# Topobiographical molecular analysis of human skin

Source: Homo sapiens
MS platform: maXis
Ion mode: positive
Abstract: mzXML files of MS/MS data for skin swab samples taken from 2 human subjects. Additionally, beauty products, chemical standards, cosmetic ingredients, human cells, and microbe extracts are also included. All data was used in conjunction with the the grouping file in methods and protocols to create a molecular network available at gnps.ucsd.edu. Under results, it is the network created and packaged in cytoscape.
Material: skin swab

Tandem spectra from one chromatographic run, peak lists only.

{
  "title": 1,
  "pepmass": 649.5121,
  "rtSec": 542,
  "mz_array": [649.504,647.452,647.432,646.957,646.805,646.458,646.123,645.954,641.506,640.995,626.994,338.105,337.102,233.172,175.128,173.152,115.107,101.098],
  "intensity_array": [100,6,8,6,4,13,11,15,7,5,4,6,15,4,6,8,6,4]
}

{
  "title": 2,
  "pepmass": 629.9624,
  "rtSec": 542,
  "mz_array": [629.955,627.979,627.476,626.975,328.261,327.759,301.218,299.242,298.738,269.719,233.171,232.191,231.195,214.152,174.155,173.152,117.090,115.111],
  "intensity_array": [44,58,83,60,15,20,23,24,33,19,24,15,37,22,14,100,28,44]
}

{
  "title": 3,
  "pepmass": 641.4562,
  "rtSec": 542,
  "mz_array": [639.471,638.971,638.467,637.967,630.455,629.955,629.455,371.240,301.216,272.196,243.175,233.171,231.193,214.156,185.132,173.153,117.088,115.111],
  "intensity_array": [16,49,100,94,3,5,7,3,2,3,4,2,2,4,3,5,3,4]
}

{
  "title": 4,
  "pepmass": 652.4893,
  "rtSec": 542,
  "mz_array": [652.484,650.505,650.440,650.005,649.615,649.503,649.444,641.493,640.984,627.474,414.819,354.286,337.101,327.761,311.295,231.198,227.200,173.151],
  "intensity_array": [33,63,9,100,5,75,8,10,7,8,8,6,25,8,6,6,6,10]
}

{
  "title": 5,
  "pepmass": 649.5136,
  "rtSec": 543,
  "mz_array": [649.504,647.766,647.462,646.957,646.462,645.954,641.999,641.489,640.994,627.479,626.990,338.099,337.103,283.258,231.192,173.151,117.089,115.110],
  "intensity_array": [100,5,4,10,11,14,5,7,9,3,3,3,4,3,5,8,4,6]
}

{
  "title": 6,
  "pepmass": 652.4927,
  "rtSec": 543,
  "mz_array": [650.507,650.005,649.932,649.503,649.431,649.060,648.926,648.430,641.496,640.989,338.109,337.101,289.236,269.718,233.174,173.154,117.091,115.111],
  "intensity_array": [33,100,6,78,6,4,9,3,6,8,3,10,4,4,5,13,6,3]
}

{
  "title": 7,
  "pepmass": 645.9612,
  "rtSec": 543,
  "mz_array": [645.952,644.137,643.820,643.474,642.953,642.490,642.454,641.956,641.486,640.987,638.795,637.441,637.136,627.484,626.976,233.173,173.151,117.091],
  "intensity_array": [100,15,7,8,9,9,11,10,16,9,8,7,11,6,7,6,14,11]
}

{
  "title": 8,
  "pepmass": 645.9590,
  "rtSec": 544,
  "mz_array": [645.954,644.142,643.491,642.947,642.453,641.944,641.496,640.988,640.448,638.457,637.928,637.434,545.376,330.239,301.215,175.132,173.151,117.090],
  "intensity_array": [100,7,7,15,30,7,12,8,9,9,11,9,7,8,7,6,14,9]
}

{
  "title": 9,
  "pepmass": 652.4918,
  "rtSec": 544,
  "mz_array": [652.485,650.505,650.439,650.006,649.931,649.504,649.433,648.926,642.484,641.494,640.993,627.481,337.100,310.312,231.195,173.153,117.089,115.110],
  "intensity_array": [38,41,4,80,6,100,5,7,3,8,7,4,5,3,6,11,3,7]
}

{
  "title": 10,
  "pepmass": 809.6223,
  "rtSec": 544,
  "mz_array": [809.612,807.535,801.606,737.504,680.462,640.947,640.449,564.371,505.332,427.318,233.171,175.129,173.150,157.103,144.092,117.089,115.112,101.062],
  "intensity_array": [100,8,10,9,8,21,11,11,8,8,12,19,16,8,8,22,12,8]
}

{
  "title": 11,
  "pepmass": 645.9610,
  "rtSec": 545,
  "mz_array": [644.138,643.483,643.445,643.152,642.994,642.947,642.454,641.488,640.988,639.141,638.442,637.934,637.439,347.276,233.172,231.193,173.153,115.111],
  "intensity_array": [43,30,49,31,49,44,100,60,84,44,40,35,62,38,32,34,80,48]
}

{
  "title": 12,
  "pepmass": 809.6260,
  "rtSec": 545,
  "mz_array": [809.615,807.552,807.068,806.568,802.591,801.632,724.940,682.940,640.943,640.441,441.297,231.195,199.128,173.151,117.089,116.115,115.076,108.086],
  "intensity_array": [100,18,9,8,8,12,8,10,12,19,9,13,8,23,24,9,13,8]
}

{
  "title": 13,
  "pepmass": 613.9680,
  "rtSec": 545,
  "mz_array": [612.433,611.927,611.417,610.431,562.426,425.306,407.296,340.278,301.204,291.214,289.237,273.206,231.198,191.164,175.127,173.152,117.091,115.111],
  "intensity_array": [27,75,100,25,25,31,25,23,28,30,37,23,84,44,34,61,43,79]
}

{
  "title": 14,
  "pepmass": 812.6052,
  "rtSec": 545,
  "mz_array": [812.594,810.611,810.114,809.612,809.526,796.540,640.950,640.441,349.255,347.234,231.189,175.128,173.153,157.120,145.123,117.088,115.112,99.077],
  "intensity_array": [73,53,100,97,11,13,13,12,18,9,11,15,12,9,9,14,10,9]
}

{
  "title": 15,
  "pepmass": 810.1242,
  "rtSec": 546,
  "mz_array": [810.114,808.121,807.964,802.107,801.594,679.453,641.430,640.441,525.293,422.346,283.265,270.218,231.192,175.129,173.152,117.092,115.132,115.111],
  "intensity_array": [100,6,5,5,6,7,8,6,4,5,7,4,8,10,16,9,4,9]
}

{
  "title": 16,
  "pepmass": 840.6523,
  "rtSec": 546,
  "mz_array": [838.532,837.526,837.094,832.139,824.571,641.136,640.435,621.446,551.307,349.245,320.748,304.231,255.230,249.213,239.166,228.204,227.200,175.133],
  "intensity_array": [16,11,10,14,12,10,22,11,10,16,12,11,13,10,10,21,100,11]
}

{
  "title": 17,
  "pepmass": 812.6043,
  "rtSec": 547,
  "mz_array": [812.593,810.616,810.114,809.820,809.612,795.541,725.931,640.944,640.438,562.776,340.939,283.259,233.180,231.192,175.134,173.152,118.094,115.111],
  "intensity_array": [79,68,100,5,99,5,6,6,9,5,5,8,10,5,12,22,10,9]
}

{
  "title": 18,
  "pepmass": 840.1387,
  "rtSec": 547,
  "mz_array": [840.127,838.603,838.273,836.680,836.626,823.459,641.988,641.433,640.946,640.442,447.275,429.289,337.100,281.253,233.177,227.196,175.130,117.090],
  "intensity_array": [100,12,16,13,25,8,12,11,21,16,9,10,14,12,14,42,11,12]
}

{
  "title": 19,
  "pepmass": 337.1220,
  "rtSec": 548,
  "mz_array": [337.102,336.927],
  "intensity_array": [100,5]
}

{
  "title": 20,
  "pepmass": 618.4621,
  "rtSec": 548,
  "mz_array": [618.462,616.926,524.379,523.382,465.340,407.300,349.260,291.211,262.195,234.175,233.174,232.193,231.196,175.132,174.151,173.153,117.090,115.110],
  "intensity_array": [6,7,8,10,13,8,16,8,6,8,26,8,27,33,9,100,16,25]
}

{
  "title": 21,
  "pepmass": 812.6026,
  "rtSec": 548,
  "mz_array": [812.596,810.617,810.475,810.117,809.613,808.640,801.607,801.103,369.265,298.738,291.216,269.720,233.174,231.192,174.153,173.153,117.088,115.109],
  "intensity_array": [71,56,4,100,87,6,7,6,5,5,4,5,8,5,4,26,15,9]
}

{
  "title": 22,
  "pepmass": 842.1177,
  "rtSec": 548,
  "mz_array": [840.130,839.629,839.509,838.605,807.054,679.443,640.438,621.418,563.376,447.291,429.279,371.231,313.203,291.219,283.264,233.170,175.132,117.089],
  "intensity_array": [100,69,13,10,10,11,26,10,10,12,11,14,10,18,12,22,13,19]
}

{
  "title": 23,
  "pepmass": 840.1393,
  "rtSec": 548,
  "mz_array": [838.612,838.209,837.922,837.682,837.622,795.531,641.944,640.428,615.385,584.902,547.501,447.297,302.213,283.262,260.814,227.198,175.132,117.090],
  "intensity_array": [58,31,41,33,44,42,52,46,35,31,32,32,30,100,33,38,69,93]
}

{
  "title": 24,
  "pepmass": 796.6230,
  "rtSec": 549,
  "mz_array": [796.612,792.285,557.042,444.830,416.830,402.939,365.129,327.765,298.738,283.264,247.825,242.189,228.200,227.200,217.146,175.128,173.153,101.058],
  "intensity_array": [100,11,11,11,13,11,13,11,11,12,11,11,14,91,11,14,12,10]
}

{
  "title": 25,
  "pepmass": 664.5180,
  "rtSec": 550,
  "mz_array": [664.513,662.850,662.488,662.169,661.835,661.455,660.793,656.504,656.008,476.843,360.288,359.948,310.309,233.177,199.167,173.152,117.090,115.114],
  "intensity_array": [100,17,14,23,17,9,7,19,10,7,7,8,10,9,20,20,12,12]
}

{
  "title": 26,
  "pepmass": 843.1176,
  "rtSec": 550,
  "mz_array": [841.589,841.121,840.625,840.127,839.621,839.556,834.097,738.515,621.412,337.103,291.217,284.262,283.261,205.160,176.140,157.100,117.091,115.074],
  "intensity_array": [26,38,45,100,69,15,16,13,19,14,23,14,33,14,15,13,31,18]
}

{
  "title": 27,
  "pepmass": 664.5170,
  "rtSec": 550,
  "mz_array": [664.508,662.833,662.509,662.172,661.833,659.466,657.007,656.817,656.502,655.993,307.740,233.174,231.193,199.171,175.131,173.152,117.091,115.110],
  "intensity_array": [100,6,9,5,8,6,7,5,9,12,5,7,5,10,6,10,12,9]
}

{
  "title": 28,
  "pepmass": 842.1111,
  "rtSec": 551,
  "mz_array": [842.103,840.125,839.923,839.627,839.106,838.632,833.608,795.538,621.421,541.428,283.261,234.175,233.172,231.191,175.130,146.109,117.090,108.083],
  "intensity_array": [86,77,13,100,11,9,9,10,9,9,11,12,22,8,19,9,21,12]
}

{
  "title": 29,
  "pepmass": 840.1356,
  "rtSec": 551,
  "mz_array": [838.621,836.052,831.611,795.542,737.507,679.452,621.433,447.292,291.215,283.263,233.176,215.164,175.133,159.135,157.122,117.091,115.075,108.084],
  "intensity_array": [100,29,29,34,27,30,28,43,31,31,53,39,70,31,48,72,77,30]
}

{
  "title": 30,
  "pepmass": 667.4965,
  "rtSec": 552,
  "mz_array": [667.488,665.817,665.511,665.011,664.510,664.155,658.467,657.507,656.992,656.497,655.993,283.263,233.174,231.192,175.132,173.152,157.130,117.092],
  "intensity_array": [62,6,39,100,88,4,5,5,6,10,17,5,5,7,8,13,5,12]
}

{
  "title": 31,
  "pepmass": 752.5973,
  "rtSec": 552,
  "mz_array": [749.464,745.854,674.395,669.450,611.416,588.393,452.976,377.787,364.151,297.215,283.267,228.203,227.199,224.168,175.139,159.136,155.126,117.094],
  "intensity_array": [8,10,8,8,8,8,9,8,8,8,11,22,100,9,8,8,7,8]
}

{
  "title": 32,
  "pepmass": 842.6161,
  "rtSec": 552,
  "mz_array": [842.604,840.626,840.122,839.627,839.112,831.112,797.845,621.425,510.468,505.342,448.293,447.293,389.249,349.261,283.266,233.173,117.091,115.074],
  "intensity_array": [88,59,100,100,18,12,9,9,11,9,9,26,15,13,16,15,25,10]
}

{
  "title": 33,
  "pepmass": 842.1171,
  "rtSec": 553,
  "mz_array": [842.105,840.124,839.624,839.127,838.618,823.583,735.491,669.457,497.355,371.242,284.267,283.262,233.177,177.116,175.129,118.096,117.090,115.075],
  "intensity_array": [99,69,100,13,23,10,15,12,10,13,15,12,19,9,25,9,16,14]
}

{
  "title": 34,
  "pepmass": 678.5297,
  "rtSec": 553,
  "mz_array": [678.521,676.445,676.178,675.979,675.471,674.974,674.214,670.025,495.266,406.330,366.139,365.135,359.944,338.103,337.103,233.176,185.111,173.155],
  "intensity_array": [100,14,17,27,27,20,9,9,11,8,23,66,8,10,45,11,9,10]
}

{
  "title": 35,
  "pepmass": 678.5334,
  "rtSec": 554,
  "mz_array": [676.589,676.481,675.980,675.475,674.970,670.521,670.014,495.260,474.306,439.991,424.384,366.138,365.134,337.103,175.134,173.151,117.088,115.111],
  "intensity_array": [20,17,38,47,46,30,23,16,16,16,15,64,100,51,20,16,26,32]
}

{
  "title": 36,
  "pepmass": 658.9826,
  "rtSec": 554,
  "mz_array": [658.974,656.998,656.498,656.180,655.997,347.278,327.764,301.216,298.737,289.237,272.197,269.716,233.175,231.195,175.131,173.151,117.090,115.110],
  "intensity_array": [35,45,90,11,75,12,21,17,23,20,12,38,26,34,17,100,21,30]
}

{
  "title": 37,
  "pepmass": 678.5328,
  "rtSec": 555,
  "mz_array": [678.526,676.985,676.800,676.470,675.982,675.479,674.975,670.009,656.494,370.805,366.139,365.135,338.107,337.100,233.174,231.201,173.152,115.111],
  "intensity_array": [100,4,2,3,8,18,16,4,3,2,4,13,3,9,2,3,6,3]
}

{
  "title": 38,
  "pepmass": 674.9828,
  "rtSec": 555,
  "mz_array": [673.439,672.496,671.974,671.764,671.473,670.984,670.520,670.018,669.977,666.458,366.140,365.134,337.103,233.172,174.154,173.154,117.090,115.112],
  "intensity_array": [19,19,20,22,100,32,17,15,18,41,18,48,17,16,14,38,34,43]
}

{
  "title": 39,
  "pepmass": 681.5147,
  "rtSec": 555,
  "mz_array": [681.508,679.528,679.026,678.952,678.525,678.456,677.960,677.485,677.460,670.512,656.493,656.001,366.136,365.137,337.103,231.197,173.152,116.113],
  "intensity_array": [36,40,100,6,93,6,10,4,4,6,4,5,6,13,7,5,7,4]
}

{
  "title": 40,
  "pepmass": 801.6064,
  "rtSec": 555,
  "mz_array": [801.600,799.909,799.575,798.566,798.262,669.463,371.250,327.764,311.290,289.235,283.254,233.173,231.194,175.131,173.153,157.118,117.088,101.056],
  "intensity_array": [100,20,20,18,18,33,15,35,15,25,13,18,17,19,71,15,22,14]
}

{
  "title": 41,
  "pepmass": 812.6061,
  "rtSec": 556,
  "mz_array": [810.619,810.116,809.612,801.599,801.098,371.237,234.176,233.173,231.193,175.133,174.155,173.152,117.090,116.112,115.110],
  "intensity_array": [45,100,81,3,3,2,2,3,6,3,3,17,9,2,14]
}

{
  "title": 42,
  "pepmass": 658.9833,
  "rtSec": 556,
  "mz_array": [656.998,656.497,655.994,327.759,301.217,299.240,298.740,289.235,272.195,270.217,269.720,241.198,233.173,231.194,175.132,173.152,117.090,115.110],
  "intensity_array": [60,74,100,15,18,16,21,11,13,11,28,13,26,51,17,72,20,36]
}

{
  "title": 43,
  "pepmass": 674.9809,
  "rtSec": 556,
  "mz_array": [674.976,672.190,671.970,671.468,670.968,670.509,670.011,666.967,445.249,366.140,365.132,337.098,289.230,233.171,175.133,173.152,117.092,115.110],
  "intensity_array": [100,5,12,21,26,9,8,6,5,6,13,7,5,8,7,23,11,6]
}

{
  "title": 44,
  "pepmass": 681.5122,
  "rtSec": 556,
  "mz_array": [681.504,679.526,679.459,679.027,678.958,678.523,678.448,677.961,670.513,670.010,656.495,655.991,365.133,337.101,233.174,175.132,173.151,117.089],
  "intensity_array": [38,36,4,100,3,77,4,9,5,4,4,3,13,7,3,6,10,5]
}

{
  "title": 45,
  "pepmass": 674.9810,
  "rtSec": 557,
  "mz_array": [674.974,672.178,671.970,671.467,671.393,670.972,670.008,666.968,666.457,400.329,365.133,347.277,269.714,255.230,233.174,173.152,117.091,115.109],
  "intensity_array": [100,7,22,41,6,32,18,5,16,5,25,5,5,12,7,24,18,16]
}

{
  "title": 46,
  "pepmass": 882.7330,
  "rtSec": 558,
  "mz_array": [866.704,865.697,721.591,712.972,712.457,670.466,669.969,669.458,577.468,506.402,505.410,433.350,361.289,290.247,289.235,217.178,146.125,145.121],
  "intensity_array": [12,35,19,15,12,13,15,19,21,13,18,31,21,13,80,40,17,100]
}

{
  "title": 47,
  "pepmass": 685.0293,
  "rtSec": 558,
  "mz_array": [683.524,683.172,683.001,682.853,682.823,682.508,682.005,681.896,681.852,681.506,681.006,658.481,656.490,655.993,365.135,327.764,271.235,214.150],
  "intensity_array": [17,18,10,15,8,35,97,8,18,100,55,8,17,9,9,8,8,14]
}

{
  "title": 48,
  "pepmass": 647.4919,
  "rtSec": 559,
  "mz_array": [645.451,644.957,466.348,465.330,407.296,349.253,347.269,337.107,291.210,290.239,289.237,233.173,231.193,176.136,175.130,173.152,117.089,115.110],
  "intensity_array": [10,17,9,16,20,23,11,23,35,13,18,48,50,10,34,100,33,56]
}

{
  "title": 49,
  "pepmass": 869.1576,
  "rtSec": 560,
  "mz_array": [869.152,865.921,865.573,863.124,815.239,815.063,669.953,669.470,430.288,387.227,353.239,349.249,311.289,233.172,175.133,173.121,117.089,115.075],
  "intensity_array": [100,30,40,30,30,29,53,35,30,29,33,29,47,55,47,33,90,43]
}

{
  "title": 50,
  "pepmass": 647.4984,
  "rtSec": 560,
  "mz_array": [645.517,407.305,350.256,349.253,337.102,291.220,289.238,233.173,232.196,231.195,203.161,175.135,174.155,173.153,159.132,133.082,117.090,115.109],
  "intensity_array": [12,17,14,17,34,21,25,24,17,36,13,44,12,100,14,12,22,39]
}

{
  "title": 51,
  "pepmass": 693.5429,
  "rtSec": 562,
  "mz_array": [691.922,691.745,690.512,689.811,689.498,685.024,655.987,408.321,358.810,340.932,327.754,298.742,270.228,269.705,243.165,173.149,130.052,115.111],
  "intensity_array": [56,53,74,58,79,74,56,56,58,74,53,53,63,53,60,100,58,53]
}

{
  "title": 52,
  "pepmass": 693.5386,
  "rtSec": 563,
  "mz_array": [693.529,691.517,691.447,690.493,687.992,685.513,685.016,658.480,641.434,465.339,405.318,255.236,233.179,232.196,206.110,174.141,173.150,115.110],
  "intensity_array": [100,4,4,7,4,4,5,3,4,4,4,4,5,4,4,3,10,11]
}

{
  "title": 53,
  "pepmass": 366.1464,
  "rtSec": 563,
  "mz_array": [349.286,141.113,119.084],
  "intensity_array": [90,100,95]
}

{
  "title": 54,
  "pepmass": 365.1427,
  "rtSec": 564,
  "mz_array": [363.251,363.201,294.937,243.103,190.897,152.100,135.113,129.984,112.085],
  "intensity_array": [43,57,54,100,57,63,57,63,60]
}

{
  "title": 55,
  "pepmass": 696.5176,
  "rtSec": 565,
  "mz_array": [696.512,694.534,694.033,693.532,686.018,685.521,685.020,311.228,298.740,272.196,233.175,231.195,175.132,173.152,117.090,116.079,115.111],
  "intensity_array": [51,38,100,72,2,4,6,2,3,3,3,3,6,13,5,2,2]
}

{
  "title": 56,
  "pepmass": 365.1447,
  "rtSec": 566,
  "mz_array": [363.291,363.261,363.217,348.945,321.211,319.951,319.294,291.838,243.097,241.040,187.805,158.963,145.959,135.104,129.981,89.058],
  "intensity_array": [56,54,44,67,51,51,69,49,100,59,49,72,54,51,44,59]
}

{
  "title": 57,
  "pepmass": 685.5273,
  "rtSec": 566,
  "mz_array": [685.520,683.499,683.171,682.834,681.854,414.826,330.244,301.220,298.738,291.215,269.721,233.170,231.193,214.156,175.134,173.152,117.090,115.109],
  "intensity_array": [100,50,26,38,16,16,17,14,30,14,32,15,48,15,23,75,45,19]
}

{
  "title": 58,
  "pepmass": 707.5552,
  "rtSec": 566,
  "mz_array": [705.976,705.846,705.761,705.494,704.988,704.614,704.498,703.996,699.540,371.833,366.139,365.136,309.277,291.217,281.243,277.923,256.230,107.968],
  "intensity_array": [6,6,7,13,21,8,21,24,9,6,12,100,8,7,12,7,8,9]
}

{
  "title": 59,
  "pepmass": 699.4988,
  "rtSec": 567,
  "mz_array": [699.490,697.513,697.012,696.512,696.010,695.532,688.502,688.004,687.497,679.458,503.360,371.244,243.173,231.194,214.153,173.152,117.091,115.111],
  "intensity_array": [30,23,73,100,78,3,3,5,3,3,2,3,3,2,3,7,2,4]
}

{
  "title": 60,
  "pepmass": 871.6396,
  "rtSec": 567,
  "mz_array": [869.643,869.527,869.150,868.927,868.646,868.120,795.557,735.488,698.471,679.465,621.407,619.401,603.424,447.294,227.201,159.143,157.118,117.092],
  "intensity_array": [36,14,87,11,100,11,11,11,10,17,11,11,10,18,15,13,16,15]
}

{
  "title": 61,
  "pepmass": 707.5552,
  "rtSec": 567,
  "mz_array": [707.546,705.996,705.497,705.240,704.998,704.494,704.071,703.992,699.530,699.034,400.321,365.135,281.246,233.178,227.194,173.152,117.090,115.111],
  "intensity_array": [100,5,4,3,13,23,4,17,5,4,3,30,3,8,4,6,4,4]
}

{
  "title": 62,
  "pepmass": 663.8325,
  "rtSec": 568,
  "mz_array": [663.825,662.166,661.837,661.500,658.810,658.480,658.137,657.820,657.000,656.497,656.166,655.996,495.716,243.176,231.195,173.153,117.091,115.109],
  "intensity_array": [100,78,39,13,13,16,15,15,12,56,32,71,12,11,13,24,37,41]
}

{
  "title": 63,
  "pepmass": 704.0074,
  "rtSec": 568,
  "mz_array": [701.471,700.868,700.499,700.423,699.987,699.536,699.486,699.038,696.165,598.943,366.135,365.136,307.744,233.175,173.152,166.123,117.089,115.110],
  "intensity_array": [17,14,25,19,68,14,18,24,12,14,13,100,14,19,37,13,23,26]
}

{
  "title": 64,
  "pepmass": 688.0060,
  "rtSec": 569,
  "mz_array": [686.017,685.517,685.014,385.802,328.263,327.759,301.217,299.242,298.739,272.196,269.717,233.173,232.197,231.193,174.155,173.152,117.089,115.111],
  "intensity_array": [46,82,100,13,12,13,15,10,24,11,23,22,11,27,10,73,21,26]
}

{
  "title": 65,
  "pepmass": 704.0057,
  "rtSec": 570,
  "mz_array": [702.036,700.992,700.777,700.489,699.987,699.512,699.032,695.971,504.318,366.140,365.135,232.195,231.195,174.159,173.152,157.120,117.091,99.079],
  "intensity_array": [16,19,19,66,63,18,23,19,16,18,100,18,17,16,41,29,33,19]
}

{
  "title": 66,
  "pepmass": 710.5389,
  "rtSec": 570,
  "mz_array": [708.548,708.174,708.047,707.976,707.546,707.479,707.361,706.970,706.475,699.525,699.030,365.134,283.262,233.174,231.194,173.152,117.090,115.110],
  "intensity_array": [32,2,100,5,71,8,3,8,4,3,5,10,5,4,2,6,3,4]
}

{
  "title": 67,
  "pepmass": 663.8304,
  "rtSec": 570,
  "mz_array": [663.822,662.171,661.839,661.454,660.124,658.472,657.506,656.830,656.497,656.159,655.998,330.238,233.169,231.198,173.153,117.089,115.109,115.076],
  "intensity_array": [100,90,59,11,13,13,26,18,25,22,25,13,10,14,23,20,30,12]
}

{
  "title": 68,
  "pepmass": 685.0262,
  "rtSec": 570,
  "mz_array": [685.016,683.171,681.517,405.321,359.258,356.782,328.262,327.761,298.739,289.235,269.717,233.173,231.195,175.132,174.155,173.153,117.090,115.111],
  "intensity_array": [100,12,7,7,7,10,7,13,18,13,19,13,33,9,13,64,18,23]
}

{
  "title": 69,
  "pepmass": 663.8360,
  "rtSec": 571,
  "mz_array": [662.175,661.978,661.840,658.475,658.161,657.158,656.831,656.492,656.164,429.286,371.237,233.174,231.196,175.133,174.161,173.152,117.090,115.112],
  "intensity_array": [100,13,86,13,26,13,21,21,34,13,18,17,23,25,15,44,32,17]
}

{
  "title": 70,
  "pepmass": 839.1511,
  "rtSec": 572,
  "mz_array": [837.607,837.542,837.378,836.625,836.569,836.288,835.565,699.026,698.968,698.495,697.492,673.707,659.872,515.862,231.193,175.135,173.150,115.113],
  "intensity_array": [68,85,90,61,100,90,76,85,100,81,63,61,61,61,66,66,90,83]
}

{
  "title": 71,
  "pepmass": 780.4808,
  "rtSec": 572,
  "mz_array": [778.906,778.549,777.526,776.584,699.990,699.482,698.983,698.486,697.005,696.507,696.010,283.262,281.244,247.177,213.153,175.134,173.152,117.092],
  "intensity_array": [11,7,15,7,14,20,56,100,16,19,16,8,6,8,6,11,8,11]
}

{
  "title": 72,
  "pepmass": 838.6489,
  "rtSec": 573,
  "mz_array": [837.061,836.630,836.568,836.285,836.003,835.958,835.598,835.241,783.877,763.703,311.297,283.264,231.189,175.133,173.150,118.094,117.088,115.112],
  "intensity_array": [75,70,60,54,61,79,88,47,56,47,61,84,54,65,82,46,53,100]
}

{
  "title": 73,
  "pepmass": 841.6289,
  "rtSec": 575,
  "mz_array": [840.054,839.638,839.139,838.963,838.635,836.627,830.630,830.121,769.439,487.318,463.363,289.243,262.193,231.198,175.136,173.152,117.091,115.112],
  "intensity_array": [5,53,100,5,91,4,5,6,5,4,7,8,5,9,4,20,7,8]
}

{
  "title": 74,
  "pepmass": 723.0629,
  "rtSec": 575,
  "mz_array": [721.556,721.310,720.205,717.844,716.518,714.535,698.480,667.119,425.754,365.132,300.780,280.301,216.981,207.147,204.088,173.151,113.063,108.088],
  "intensity_array": [78,100,35,35,41,52,45,39,43,58,41,36,36,36,33,59,33,36]
}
